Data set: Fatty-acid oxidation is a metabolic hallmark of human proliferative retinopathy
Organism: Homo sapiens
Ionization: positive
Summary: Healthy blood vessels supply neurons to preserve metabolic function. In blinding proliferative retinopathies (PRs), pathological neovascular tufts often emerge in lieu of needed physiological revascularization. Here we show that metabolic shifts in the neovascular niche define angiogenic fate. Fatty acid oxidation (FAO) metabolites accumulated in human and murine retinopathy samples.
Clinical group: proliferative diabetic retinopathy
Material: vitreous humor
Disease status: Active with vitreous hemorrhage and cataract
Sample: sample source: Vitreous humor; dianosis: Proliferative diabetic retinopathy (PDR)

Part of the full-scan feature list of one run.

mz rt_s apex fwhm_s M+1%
87.044 21 2.9e6 2 -
73.065 21 2.7e6 2 -
77.039 21 2.0e6 2 -
101.060 21 1.9e6 2 -
158.027 21 3.5e7 2 -
100.112 22 2.7e6 2 -
74.096 24 6.7e6 2 -
198.185 26 4.0e6 70 -
171.149 29 2.3e6 6 -
74.096 30 3.5e6 4 -
158.027 32 2.1e6 3 -
158.027 35 2.5e6 6 -
158.027 40 2.5e6 2 -
158.027 45 2.5e6 5 -
158.027 51 2.4e6 2 -
158.027 56 2.7e6 4 -
158.027 58 2.4e6 4 -
158.027 64 2.4e6 4 -
124.087 65 2.0e6 8 -
158.027 67 2.5e6 4 -
124.087 68 1.9e6 6 -
158.027 70 2.6e6 4 -
124.087 74 2.0e6 6 7
158.027 84 2.5e6 12 -
369.352 96 5.4e6 5 30
663.453 98 9.0e6 5 44
219.174 98 2.7e6 4 14
610.184 98 1.9e6 4 45
536.165 98 9.2e6 4 42
621.310 99 2.5e6 4 31
654.332 100 5.5e6 4 34
371.101 100 2.8e6 5 -
637.305 101 1.1e7 4 34
391.284 101 7.6e6 4 25
371.315 101 3.5e6 4 20
363.253 101 2.4e6 4 19
315.253 102 3.9e7 4 19
259.190 102 6.4e6 5 14
241.180 102 3.0e6 4 13
332.279 102 2.1e6 4 19
185.117 102 2.0e6 5 11
172.115 103 2.0e6 6 9
149.023 103 3.4e7 2 11
199.169 104 3.5e6 4 11
111.117 104 2.9e6 4 8
149.023 104 4.1e7 4 9
279.159 104 1.9e7 4 18
484.254 104 1.3e7 4 25
205.086 104 9.3e6 4 13
506.238 104 2.5e6 4 27
163.075 105 6.5e6 5 11
269.099 106 7.1e6 4 17
249.185 106 3.4e6 5 17
531.408 106 2.7e6 4 30
413.217 108 2.0e6 4 20
452.322 108 3.3e6 4 21
277.128 110 4.6e6 4 12
203.091 110 4.1e6 4 9
157.050 110 4.0e6 4 8
123.080 110 2.6e6 5 -
214.089 111 1.4e7 23 -
267.172 112 1.8e7 3 12
211.109 112 5.4e6 3 7
123.080 112 3.6e6 3 -
98.984 112 3.5e6 3 -
155.047 112 2.2e6 3 -
291.180 113 3.0e6 3 13
119.085 113 2.3e6 6 -
135.080 114 5.2e6 2 -
91.054 115 2.2e6 4 -
415.211 116 2.8e8 4 26
399.251 116 8.1e7 3 19
119.085 116 4.1e7 4 10
432.238 116 3.9e7 4 24
281.138 116 1.5e7 4 14
460.269 116 8.6e6 5 24
437.193 116 7.6e6 4 24
295.118 116 3.5e6 4 16
212.020 116 3.0e6 4 8
163.075 116 2.9e6 5 13
453.167 116 2.3e6 4 25
107.085 116 2.1e6 5 7
397.201 117 3.4e6 4 35
338.342 117 3.7e7 4 24
244.191 117 7.7e6 2 15
198.185 117 5.8e6 5 -
191.143 117 3.2e6 2 15
387.193 117 1.9e6 4 32
285.094 118 2.5e6 4 17
193.159 118 2.0e6 4 18
226.180 118 2.5e7 4 14
228.196 118 1.8e7 4 13
119.085 118 1.8e7 3 -
208.169 118 6.1e6 3 10
209.153 118 5.6e6 4 11
383.327 118 4.4e6 4 24
173.132 118 3.0e6 3 13
290.160 119 2.0e6 5 16
123.080 119 3.7e6 3 -
327.264 120 2.7e6 4 16
